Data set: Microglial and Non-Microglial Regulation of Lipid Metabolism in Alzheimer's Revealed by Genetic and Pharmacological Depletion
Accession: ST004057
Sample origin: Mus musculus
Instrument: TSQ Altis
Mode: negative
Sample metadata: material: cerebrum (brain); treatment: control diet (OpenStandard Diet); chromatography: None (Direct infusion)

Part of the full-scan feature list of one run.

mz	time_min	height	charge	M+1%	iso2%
915.5	0.03	1.9e4	-	-	-
640.0	0.03	1.6e4	-	-	-
653.1	0.04	1.8e4	-	-	-
865.9	0.05	1.8e4	-	-	-
604.9	0.07	2.8e4	-	-	-
692.0	0.07	2.5e4	-	-	-
948.6	0.07	2.0e4	-	-	-
825.8	0.07	1.5e4	-	-	-
640.6	0.08	2.4e4	-	-	-
620.6	0.08	1.8e4	-	-	-
987.1	0.09	4.0e4	-	-	-
602.6	0.09	3.0e4	-	-	-
661.5	0.09	2.4e4	-	-	-
990.7	0.09	2.1e4	-	-	-
956.4	0.11	2.8e4	-	-	-
632.3	0.11	2.3e4	-	-	-
804.1	0.11	1.9e4	-	-	-
784.7	0.12	3.7e4	-	-	-
804.9	0.12	3.0e4	-	-	-
625.4	0.12	2.9e4	-	-	-
733.7	0.12	2.9e4	-	-	-
942.9	0.12	2.8e4	-	-	-
706.3	0.12	2.7e4	-	-	-
764.9	0.12	2.5e4	-	-	-
909.1	0.12	2.1e4	-	-	-
931.1	0.12	2.1e4	-	-	-
896.9	0.12	1.9e4	-	-	-
963.9	0.12	1.3e4	-	-	-
766.8	0.13	5.5e4	-	-	-
739.1	0.13	4.2e4	-	-	-
681.0	0.13	3.9e4	-	-	-
962.6	0.13	3.6e4	-	-	-
601.1	0.13	3.4e4	-	-	-
987.9	0.13	3.2e4	-	-	-
763.7	0.13	2.8e4	-	-	-
638.6	0.13	2.3e4	-	-	-
855.1	0.13	2.1e4	-	-	-
945.7	0.13	1.8e4	-	-	-
776.0	0.15	4.0e4	-	-	-
713.9	0.15	4.0e4	-	-	-
651.1	0.15	2.9e4	-	-	-
669.0	0.15	2.9e4	-	-	-
759.8	0.15	2.8e4	-	-	-
940.7	0.15	2.5e4	-	-	-
872.2	0.15	2.0e4	-	-	-
875.5	0.16	3.5e4	-	-	-
727.7	0.16	3.4e4	-	-	-
924.9	0.16	3.3e4	-	-	-
955.3	0.16	2.0e4	-	-	-
666.9	0.17	4.6e4	-	-	-
631.5	0.17	4.3e4	-	-	-
627.7	0.17	3.7e4	-	-	-
642.1	0.17	3.3e4	-	-	-
626.9	0.17	3.3e4	-	-	-
620.2	0.17	3.2e4	-	-	-
634.8	0.17	3.1e4	1	60	-
910.9	0.17	3.0e4	-	-	-
617.3	0.17	2.9e4	-	-	-
883.3	0.17	2.6e4	-	-	-
816.1	0.17	1.9e4	-	-	-
907.6	0.17	1.8e4	-	-	-
960.2	0.17	1.7e4	-	-	-
741.8	0.19	5.2e4	-	-	-
614.7	0.19	4.1e4	-	-	-
815.5	0.19	3.7e4	-	-	-
799.5	0.19	3.6e4	-	-	-
705.6	0.19	3.2e4	-	-	-
630.0	0.19	3.1e4	-	-	-
827.2	0.19	2.7e4	-	-	-
948.2	0.19	2.4e4	-	-	-
657.4	0.19	2.2e4	-	-	-
693.3	0.20	6.3e4	-	-	-
736.5	0.20	6.1e4	-	-	-
847.3	0.20	4.2e4	-	-	-
653.8	0.20	3.4e4	-	-	-
603.9	0.20	3.4e4	-	-	-
803.5	0.20	3.4e4	-	-	-
778.9	0.20	3.2e4	-	-	-
712.8	0.20	3.2e4	-	-	-
641.0	0.20	3.2e4	-	-	-
772.1	0.20	3.1e4	-	-	-
905.1	0.20	2.8e4	-	-	-
977.2	0.20	2.1e4	-	-	-
678.0	0.21	6.5e4	-	-	-
668.1	0.21	4.6e4	-	-	-
725.3	0.21	4.6e4	-	-	-
806.6	0.21	4.5e4	-	-	-
735.5	0.21	3.8e4	-	-	-
710.1	0.21	3.2e4	-	-	-
991.3	0.21	3.1e4	-	-	-
644.3	0.21	3.0e4	-	-	-
856.7	0.21	3.0e4	-	-	-
952.2	0.21	2.8e4	-	-	-
879.0	0.21	2.8e4	-	-	-
695.1	0.21	2.4e4	-	-	-
639.1	0.23	5.0e4	-	-	-
805.4	0.23	4.4e4	-	-	-
763.4	0.23	4.1e4	-	-	-
677.4	0.23	3.9e4	-	-	-
600.8	0.23	3.6e4	-	-	-
